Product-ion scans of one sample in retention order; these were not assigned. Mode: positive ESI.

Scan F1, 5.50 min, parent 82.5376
56.9946 0.21 | 55.0549 1.00 | 53.0246 0.18

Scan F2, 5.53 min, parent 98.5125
70.0656 0.03 | 57.0455 0.02 | 56.9655 1.00

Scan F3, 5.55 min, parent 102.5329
88.0236 0.21 | 79.0184 0.40 | 70.0131 0.11 | 56.9655 1.00

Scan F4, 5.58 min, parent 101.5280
88.0235 0.15 | 79.0183 0.52 | 70.0131 0.17 | 59.0610 0.03 | 56.9655 1.00

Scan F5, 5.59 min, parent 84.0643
67.0548 0.03 | 56.0502 1.00 | 55.0550 0.03

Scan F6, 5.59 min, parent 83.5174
73.0474 0.22 | 56.0502 1.00 | 53.2517 0.22

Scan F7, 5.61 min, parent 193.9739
170.9571 0.03 | 152.9469 0.02 | 135.0440 1.00 | 107.0493 0.20 | 58.0658 0.26 | 56.9654 0.03

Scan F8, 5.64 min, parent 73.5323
71.1083 0.06 | 71.1047 0.24 | 67.3877 0.06 | 57.0705 0.07 | 57.0342 0.36 | 56.0502 1.00 | 54.0631 0.05 | 52.7880 0.06

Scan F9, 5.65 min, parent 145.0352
145.0351 0.18 | 140.0298 0.02 | 122.0193 1.00 | 121.9662 0.09 | 104.0087 0.03 | 97.0079 0.11 | 84.9600 0.02 | 78.9975 0.07 | 62.9297 0.04 | 60.9871 0.04

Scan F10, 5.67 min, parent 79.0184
79.0217 1.00 | 72.3808 0.08 | 63.9984 0.45 | 62.0193 0.05 | 61.0114 0.23 | 58.5746 0.04 | 55.3356 0.04 | 50.8270 0.04

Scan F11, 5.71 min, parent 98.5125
70.0657 0.04 | 57.0454 0.03 | 56.9655 1.00

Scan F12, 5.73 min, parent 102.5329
88.0235 0.19 | 79.0184 0.43 | 70.0131 0.12 | 56.9655 1.00

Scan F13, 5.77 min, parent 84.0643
67.0549 0.03 | 57.0705 0.03 | 56.0502 1.00 | 55.0551 0.03

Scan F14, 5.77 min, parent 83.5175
65.9593 0.44 | 56.0504 1.00 | 55.0550 0.52

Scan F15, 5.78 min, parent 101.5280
88.0236 0.15 | 79.0183 0.50 | 70.0131 0.18 | 59.0610 0.03 | 56.9655 1.00

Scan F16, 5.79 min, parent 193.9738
170.9581 0.03 | 152.9470 0.02 | 135.0440 1.00 | 107.0493 0.19 | 58.0658 0.25

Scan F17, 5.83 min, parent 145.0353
145.0351 0.20 | 140.0296 0.03 | 122.0193 1.00 | 121.9662 0.11 | 104.0087 0.04 | 97.0079 0.11 | 84.9602 0.03 | 78.9975 0.06 | 62.9297 0.05 | 60.9872 0.04

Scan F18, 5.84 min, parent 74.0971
74.0969 1.00 | 57.0705 0.02 | 57.0341 0.05 | 56.0502 0.10

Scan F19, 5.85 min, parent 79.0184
79.0217 1.00 | 70.2701 0.14 | 70.2661 0.13 | 68.0981 0.04 | 63.9984 0.52 | 61.0114 0.29

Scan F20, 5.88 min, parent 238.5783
220.0279 0.05 | 215.0226 0.09 | 197.0121 0.35 | 195.0490 0.12 | 179.0013 0.08 | 106.0370 0.03 | 105.0337 1.00 | 95.0495 0.08 | 56.9655 0.10 | 53.0393 0.03

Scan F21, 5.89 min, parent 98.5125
70.0658 0.03 | 56.9655 1.00

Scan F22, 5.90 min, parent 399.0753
399.0744 1.00 | 371.0794 0.18 | 267.0535 0.12 | 220.0279 0.15 | 215.0224 0.22 | 197.0120 0.83 | 179.0014 0.19 | 149.0596 0.64 | 105.0337 0.68 | 56.9655 0.24

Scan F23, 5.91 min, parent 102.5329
88.0237 0.23 | 79.0183 0.38 | 70.0132 0.08 | 56.9655 1.00

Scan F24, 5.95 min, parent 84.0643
67.0549 0.04 | 56.0502 1.00

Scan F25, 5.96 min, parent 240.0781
215.0224 0.07 | 208.0565 0.15 | 197.0119 0.30 | 179.0012 0.07 | 163.0275 0.06 | 106.0370 0.04 | 105.0337 1.00 | 95.0494 0.10 | 56.9654 0.12 | 53.0393 0.04

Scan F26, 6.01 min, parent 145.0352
145.0351 0.21 | 140.0296 0.02 | 122.0193 1.00 | 121.9662 0.13 | 104.0088 0.04 | 97.0079 0.12 | 84.9601 0.02 | 78.9976 0.06 | 62.9297 0.05 | 60.9872 0.03

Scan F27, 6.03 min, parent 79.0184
79.0217 1.00 | 67.4041 0.05 | 63.9984 0.51 | 61.0113 0.12 | 57.1308 0.04 | 52.7135 0.05

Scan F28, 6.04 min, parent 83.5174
71.1908 1.00 | 62.9719 0.31 | 59.4228 0.25 | 58.5671 0.27 | 56.0501 0.52 | 50.1792 0.24

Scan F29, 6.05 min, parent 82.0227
76.8287 0.05 | 76.5158 0.06 | 70.5044 0.26 | 70.0134 0.06 | 67.5102 0.07 | 56.9655 1.00 | 50.4722 0.04

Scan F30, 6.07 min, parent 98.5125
71.0608 0.04 | 70.0657 0.04 | 57.0453 0.03 | 56.9655 1.00

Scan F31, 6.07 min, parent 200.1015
176.9810 1.00 | 169.9776 0.27 | 158.9607 0.41 | 156.0801 0.24 | 146.9613 0.53 | 135.9453 0.32 | 128.9507 0.82 | 57.0706 0.34 | 56.9655 0.22 | 55.9351 0.64

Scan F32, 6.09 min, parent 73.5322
71.0599 0.29 | 57.0706 0.14 | 57.0343 0.57 | 56.0502 1.00

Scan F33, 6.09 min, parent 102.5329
88.0235 0.15 | 79.0184 0.32 | 70.0132 0.09 | 56.9655 1.00

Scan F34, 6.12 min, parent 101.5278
88.0235 0.16 | 79.0183 0.51 | 70.0131 0.17 | 59.0610 0.04 | 56.9655 1.00

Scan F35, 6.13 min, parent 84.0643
56.0502 1.00

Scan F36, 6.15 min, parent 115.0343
97.0654 0.12 | 70.0657 0.98 | 69.0704 1.00 | 62.9535 0.10

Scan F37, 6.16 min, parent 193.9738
170.9577 0.04 | 152.9468 0.04 | 135.0440 1.00 | 107.0493 0.19 | 58.0658 0.27

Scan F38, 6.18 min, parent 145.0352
145.0351 0.22 | 140.0293 0.03 | 122.0193 1.00 | 121.9662 0.16 | 104.0088 0.03 | 97.0079 0.12 | 84.9602 0.03 | 78.9975 0.05 | 62.9297 0.07 | 60.9871 0.04

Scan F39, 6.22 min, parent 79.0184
79.0217 1.00 | 72.4043 0.06 | 63.9983 0.40 | 61.0113 0.20 | 54.5095 0.06 | 52.7445 0.05

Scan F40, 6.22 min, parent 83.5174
76.3947 0.40 | 73.3036 0.37 | 71.1907 1.00 | 61.5503 0.40 | 56.0502 0.95

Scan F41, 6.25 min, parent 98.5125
70.0657 0.06 | 57.0455 0.02 | 56.9655 1.00

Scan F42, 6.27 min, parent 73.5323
71.1848 0.21 | 67.9582 0.09 | 61.0562 0.09 | 57.0706 0.20 | 57.0342 0.37 | 56.0583 0.14 | 56.0502 1.00 | 51.3589 0.08

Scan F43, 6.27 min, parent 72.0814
72.0813 1.00 | 57.0580 0.11 | 56.0501 0.03 | 55.0550 0.39 | 55.0184 0.01

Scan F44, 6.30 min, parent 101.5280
88.0235 0.16 | 79.0183 0.50 | 70.0131 0.16 | 59.0610 0.05 | 56.9655 1.00

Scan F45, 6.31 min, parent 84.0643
56.0502 1.00

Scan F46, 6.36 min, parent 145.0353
145.0352 0.23 | 140.0297 0.03 | 122.0194 1.00 | 121.9662 0.21 | 104.0088 0.03 | 97.0079 0.12 | 84.9601 0.03 | 78.9976 0.06 | 62.9298 0.09 | 60.9872 0.03

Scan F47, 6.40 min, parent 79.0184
79.0217 1.00 | 71.1907 0.08 | 71.1874 0.05 | 63.9984 0.50 | 61.0113 0.22

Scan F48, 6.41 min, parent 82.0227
77.5174 0.07 | 67.5105 0.12 | 56.9655 1.00

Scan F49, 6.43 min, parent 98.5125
70.0656 0.06 | 57.0454 0.03 | 56.9655 1.00

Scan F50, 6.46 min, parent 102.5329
88.0236 0.17 | 79.0183 0.47 | 70.0131 0.14 | 56.9655 1.00

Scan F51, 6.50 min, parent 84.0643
69.0580 0.03 | 56.0502 1.00

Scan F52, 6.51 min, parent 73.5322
71.5948 0.11 | 69.2965 0.08 | 57.0341 0.39 | 56.0502 1.00

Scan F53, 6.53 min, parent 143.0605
140.0293 0.03 | 122.0193 1.00 | 121.9662 0.27 | 104.0088 0.04 | 103.9557 0.04 | 97.0079 0.14 | 84.9600 0.03 | 78.9975 0.06 | 62.9297 0.12 | 60.9872 0.04

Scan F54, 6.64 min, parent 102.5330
88.0233 0.20 | 79.0184 0.39 | 70.0133 0.11 | 56.9655 1.00

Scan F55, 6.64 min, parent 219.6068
208.0989 0.26 | 199.0930 0.12 | 194.0883 0.14 | 185.0826 0.29 | 176.0774 0.21 | 175.1115 0.13 | 164.0775 0.17 | 155.0723 0.08 | 57.0706 0.56 | 56.9655 1.00

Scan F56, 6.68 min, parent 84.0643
56.0502 1.00

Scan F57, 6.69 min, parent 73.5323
70.1334 0.59 | 66.3445 0.07 | 57.0708 0.13 | 57.0455 0.09 | 57.0342 0.36 | 56.0583 0.15 | 56.0502 1.00

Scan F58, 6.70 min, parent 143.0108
140.0297 0.04 | 122.0193 1.00 | 121.9662 0.36 | 120.0236 0.04 | 103.9559 0.04 | 97.0079 0.14 | 84.9602 0.03 | 78.9974 0.06 | 62.9297 0.14 | 60.9871 0.04

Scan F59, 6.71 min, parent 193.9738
176.0703 0.04 | 170.9580 0.04 | 152.9472 0.03 | 135.0440 1.00 | 107.0493 0.20 | 70.9707 0.02 | 58.0658 0.26

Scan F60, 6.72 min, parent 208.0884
184.9692 0.02 | 167.0126 0.10 | 162.0072 0.02 | 143.9967 0.24 | 125.9862 0.18 | 120.9809 0.04 | 102.9705 0.16 | 84.9601 1.00 | 56.9655 0.03

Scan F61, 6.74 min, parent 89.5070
72.0813 1.00 | 72.0450 0.12 | 70.0658 0.03 | 61.0290 0.10

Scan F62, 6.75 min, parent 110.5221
99.0144 0.06 | 97.0099 0.11 | 96.0096 0.11 | 88.0235 0.09 | 88.0046 0.20 | 87.0045 1.00 | 77.9992 0.14 | 72.9378 0.05 | 60.0451 0.06 | 56.9655 0.11

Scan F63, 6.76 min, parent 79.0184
79.0218 1.00 | 76.2754 0.05 | 68.3438 0.05 | 67.1290 0.04 | 63.9984 0.38 | 61.0113 0.25 | 59.4676 0.04 | 55.7417 0.04

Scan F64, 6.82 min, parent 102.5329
88.0235 0.14 | 79.0184 0.46 | 70.0819 0.04 | 70.0779 0.09 | 70.0132 0.11 | 56.9655 1.00

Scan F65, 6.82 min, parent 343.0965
320.0797 0.25 | 302.0692 0.27 | 297.0640 1.00 | 279.0531 0.54 | 271.0847 0.28 | 253.0743 0.77 | 197.0121 0.27 | 149.0484 0.40 | 105.0338 0.27 | 56.9655 0.64

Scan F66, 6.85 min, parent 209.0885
167.0120 0.09 | 145.0006 0.11 | 143.9965 0.17 | 126.9895 0.05 | 125.9862 0.13 | 102.9704 0.16 | 85.9635 0.16 | 84.9601 1.00 | 57.0706 0.06 | 56.9655 0.08

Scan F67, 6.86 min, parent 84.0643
56.0502 1.00

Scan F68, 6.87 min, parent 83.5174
69.9397 1.00 | 67.0483 0.10 | 61.9311 0.10 | 56.0502 0.48

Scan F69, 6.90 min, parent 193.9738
176.0701 0.03 | 170.9575 0.03 | 152.9472 0.03 | 135.0440 1.00 | 107.0494 0.15 | 58.0658 0.25

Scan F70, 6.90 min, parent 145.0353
145.0350 0.27 | 140.0293 0.04 | 122.0193 1.00 | 121.9662 0.57 | 104.0088 0.05 | 103.9557 0.06 | 97.0079 0.12 | 84.9600 0.05 | 78.9976 0.07 | 62.9297 0.24

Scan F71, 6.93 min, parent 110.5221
99.0137 0.07 | 97.0098 0.11 | 96.0096 0.10 | 88.0236 0.12 | 88.0046 0.21 | 87.0044 1.00 | 79.0183 0.05 | 77.9992 0.14 | 72.9376 0.07 | 56.9655 0.09

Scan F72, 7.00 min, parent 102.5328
99.0007 0.02 | 88.0236 0.23 | 79.0184 0.54 | 70.0131 0.11 | 56.9655 1.00

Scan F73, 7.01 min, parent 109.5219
96.0097 0.14 | 90.9481 0.03 | 87.0044 1.00 | 86.0068 0.03 | 77.9992 0.13 | 72.9376 0.04 | 69.0453 0.02

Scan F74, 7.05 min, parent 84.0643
67.0547 0.03 | 56.0502 1.00

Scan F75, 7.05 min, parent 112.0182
98.0077 0.46 | 89.0023 1.00 | 88.0044 0.07 | 86.0187 0.07 | 79.9974 0.06 | 77.0133 0.42 | 74.0546 0.06 | 68.0082 0.10 | 61.0404 0.09 | 56.9655 0.27

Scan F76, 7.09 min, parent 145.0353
145.0353 0.22 | 140.0298 0.03 | 122.0193 1.00 | 121.9663 0.77 | 103.9558 0.11 | 97.0079 0.10 | 84.9603 0.04 | 78.9973 0.04 | 62.9297 0.31 | 60.9873 0.04

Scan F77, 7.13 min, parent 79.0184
79.0217 1.00 | 69.8796 0.26 | 69.8753 0.24 | 67.7710 0.04 | 63.9984 0.57 | 61.0113 0.25 | 60.5187 0.06 | 56.5710 0.05

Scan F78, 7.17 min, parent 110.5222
99.0140 0.10 | 97.0098 0.13 | 96.0097 0.13 | 90.9480 0.05 | 88.0235 0.11 | 88.0046 0.23 | 87.0044 1.00 | 77.9992 0.13 | 72.9376 0.07 | 56.9655 0.07

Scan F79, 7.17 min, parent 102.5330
88.0237 0.17 | 79.0184 0.49 | 71.8961 0.03 | 70.0131 0.14 | 56.9655 1.00

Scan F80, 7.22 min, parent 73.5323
65.2847 0.08 | 57.0707 0.15 | 57.0342 0.39 | 56.0502 1.00

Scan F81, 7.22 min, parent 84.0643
71.0859 0.03 | 69.0580 0.02 | 56.0502 1.00

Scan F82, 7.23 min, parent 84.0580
84.0559 0.80 | 77.8865 0.03 | 56.0502 1.00

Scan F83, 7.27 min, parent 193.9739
176.0703 0.03 | 170.9572 0.03 | 152.9468 0.03 | 135.0439 1.00 | 107.0493 0.18 | 58.0658 0.26

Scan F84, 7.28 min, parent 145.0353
145.0354 0.24 | 140.0300 0.02 | 122.0193 0.76 | 121.9662 1.00 | 103.9560 0.12 | 97.0079 0.10 | 84.9601 0.08 | 78.9978 0.03 | 62.9297 0.41 | 58.0659 0.03

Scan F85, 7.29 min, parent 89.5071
72.0813 1.00 | 72.0449 0.05 | 71.0691 0.04 | 70.0658 0.11

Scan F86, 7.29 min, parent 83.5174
73.0480 0.45 | 67.1697 0.37 | 56.4445 0.34 | 56.0503 1.00

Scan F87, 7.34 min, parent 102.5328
88.0234 0.20 | 79.0184 0.38 | 72.0745 0.02 | 70.0131 0.13 | 56.9655 1.00

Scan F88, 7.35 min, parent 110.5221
99.0139 0.09 | 97.0098 0.15 | 96.0096 0.11 | 90.9480 0.04 | 88.0236 0.08 | 88.0046 0.29 | 87.0044 1.00 | 77.9992 0.14 | 72.9376 0.06 | 56.9655 0.06

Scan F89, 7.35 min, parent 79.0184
79.0217 1.00 | 73.0705 0.05 | 69.9694 0.38 | 63.9983 0.60 | 62.0190 0.06 | 61.0113 0.24

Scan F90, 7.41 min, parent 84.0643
69.0580 0.03 | 56.0502 1.00

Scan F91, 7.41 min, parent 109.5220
98.0139 0.03 | 96.0096 0.11 | 90.9481 0.03 | 87.0045 1.00 | 86.0069 0.04 | 77.9992 0.11 | 72.9376 0.05 | 69.0452 0.03

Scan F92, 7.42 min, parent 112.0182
112.0180 0.16 | 98.0075 0.58 | 97.0096 0.08 | 89.0022 1.00 | 86.0185 0.07 | 84.0811 0.05 | 79.9969 0.07 | 77.0131 0.23 | 61.0405 0.05 | 56.9655 0.14

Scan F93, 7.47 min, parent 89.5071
72.0813 1.00 | 72.0452 0.04 | 70.0659 0.03 | 61.0291 0.05

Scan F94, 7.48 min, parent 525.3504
525.3495 1.00 | 437.1566 0.01 | 104.0174 0.01

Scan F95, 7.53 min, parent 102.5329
91.0286 0.02 | 88.0236 0.18 | 79.0183 0.41 | 70.0131 0.12 | 56.9655 1.00

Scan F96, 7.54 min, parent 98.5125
70.0658 0.23 | 57.0455 0.21 | 56.9655 1.00 | 56.0504 0.04

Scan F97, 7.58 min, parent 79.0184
79.0217 1.00 | 75.7695 0.05 | 72.8292 0.05 | 65.8445 0.05 | 63.9984 0.49 | 61.0113 0.21 | 56.5189 0.05

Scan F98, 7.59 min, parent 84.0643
74.0164 0.03 | 66.0585 0.03 | 56.0502 1.00

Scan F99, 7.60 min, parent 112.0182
112.0180 0.21 | 101.0115 0.04 | 100.0291 0.05 | 98.0076 0.59 | 97.0096 0.04 | 89.0023 1.00 | 86.0186 0.04 | 84.0812 0.05 | 77.0134 0.06 | 56.9655 0.07

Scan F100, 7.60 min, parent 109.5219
98.0138 0.04 | 96.0096 0.12 | 90.9478 0.03 | 87.0044 1.00 | 86.0068 0.03 | 77.9992 0.12 | 72.9377 0.06 | 69.0454 0.03

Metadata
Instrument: Q Exactive Plus
Method: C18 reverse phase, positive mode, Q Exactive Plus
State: AL
Setting: city: Ardmore
Extract: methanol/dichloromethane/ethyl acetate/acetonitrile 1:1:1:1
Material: backyard soil
Study: Universtiy of Oklahoma USA soils 2019
Keywords: soil, citizen science
